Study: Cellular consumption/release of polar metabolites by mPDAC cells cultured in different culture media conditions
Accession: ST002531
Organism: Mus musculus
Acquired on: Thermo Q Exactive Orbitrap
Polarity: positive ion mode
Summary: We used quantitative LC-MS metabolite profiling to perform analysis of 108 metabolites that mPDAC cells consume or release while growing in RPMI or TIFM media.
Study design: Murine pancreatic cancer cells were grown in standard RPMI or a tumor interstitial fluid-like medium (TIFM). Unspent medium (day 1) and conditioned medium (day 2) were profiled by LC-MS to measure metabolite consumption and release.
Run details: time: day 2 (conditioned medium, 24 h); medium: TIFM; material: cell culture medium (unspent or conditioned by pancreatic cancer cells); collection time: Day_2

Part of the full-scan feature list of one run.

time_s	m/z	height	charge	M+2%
113	158.611	3.1e5	-	-
113	136.105	3.1e5	-	-
113	188.440	3.0e5	-	-
113	133.073	2.9e5	-	-
113	90.412	2.9e5	-	-
113	630.568	2.9e5	-	-
113	115.618	2.8e5	-	-
113	82.403	2.7e5	-	-
113	83.960	2.6e5	-	-
113	80.500	2.3e5	-	-
113	90.043	2.3e5	-	-
113	78.099	2.1e5	-	-
114	777.632	8.8e5	-	-
114	688.609	8.0e5	1	-
114	88.967	7.9e5	-	-
114	782.570	7.9e5	1	-
114	865.322	6.5e5	-	-
114	335.001	5.5e5	-	-
114	380.242	5.4e5	-	-
114	366.227	5.3e5	-	-
114	854.741	5.3e5	1	-
114	350.417	4.3e5	-	-
114	91.520	3.9e5	-	-
114	91.969	3.8e5	-	-
114	165.625	3.7e5	-	-
114	312.403	3.4e5	-	-
114	734.570	3.3e5	-	-
114	463.951	3.3e5	-	-
114	86.850	2.9e5	-	-
114	395.816	2.8e5	-	-
114	206.243	2.6e5	-	-
114	91.296	2.6e5	-	-
114	98.823	2.5e5	-	-
114	85.207	2.2e5	-	-
115	832.242	8.2e5	-	-
115	784.584	8.1e5	-	-
115	91.521	8.0e5	-	-
115	731.620	6.0e5	-	-
115	662.516	5.8e5	-	-
115	906.261	5.1e5	1	-
115	92.482	5.0e5	-	-
115	119.086	5.0e5	-	-
115	753.794	4.8e5	-	-
115	678.574	4.5e5	-	-
115	469.812	4.1e5	-	-
115	159.452	4.0e5	-	-
115	356.289	3.8e5	-	-
115	424.010	3.7e5	-	-
115	128.709	3.4e5	-	-
115	109.809	3.3e5	-	-
115	94.786	3.3e5	-	-
115	205.905	3.3e5	-	-
115	437.022	3.2e5	-	-
115	221.040	3.2e5	-	-
115	97.534	3.1e5	-	-
115	99.431	3.1e5	-	-
115	354.270	2.8e5	-	-
115	74.852	2.6e5	-	-
115	80.151	2.5e5	-	-
115	81.562	2.4e5	-	-
115	96.145	2.2e5	-	-
116	336.327	7.9e5	-	-
116	700.590	7.9e5	-	-
116	395.278	7.7e5	-	-
116	590.428	7.1e5	-	-
116	352.322	5.3e5	-	-
116	424.365	5.1e5	-	-
116	646.663	4.7e5	-	-
116	91.297	4.6e5	-	-
116	819.677	4.4e5	-	-
116	341.306	4.3e5	-	-
116	423.293	4.1e5	-	-
116	830.687	4.0e5	-	-
116	91.744	3.9e5	-	-
116	144.157	3.9e5	-	-
116	728.622	3.9e5	-	-
116	464.234	3.8e5	-	-
116	769.704	3.8e5	-	-
116	175.095	3.7e5	-	-
116	211.764	3.5e5	-	-
116	411.561	3.4e5	-	-
116	232.650	3.2e5	-	-
116	119.963	3.0e5	-	-
116	121.901	3.0e5	-	-
116	71.804	2.8e5	-	-
116	334.312	2.8e5	-	-
116	79.622	2.8e5	-	-
116	133.821	2.3e5	-	-
117	79.398	9.0e5	-	-
117	786.601	8.6e5	-	-
117	504.432	8.2e5	-	-
117	355.369	7.5e5	-	-
117	413.307	6.8e5	-	-
117	402.339	6.7e5	-	-
117	333.301	5.6e5	-	-
117	275.259	5.4e5	-	-
117	487.406	5.1e5	-	-
117	729.590	5.1e5	-	-
117	923.731	5.0e5	-	-
117	159.570	4.8e5	-	-
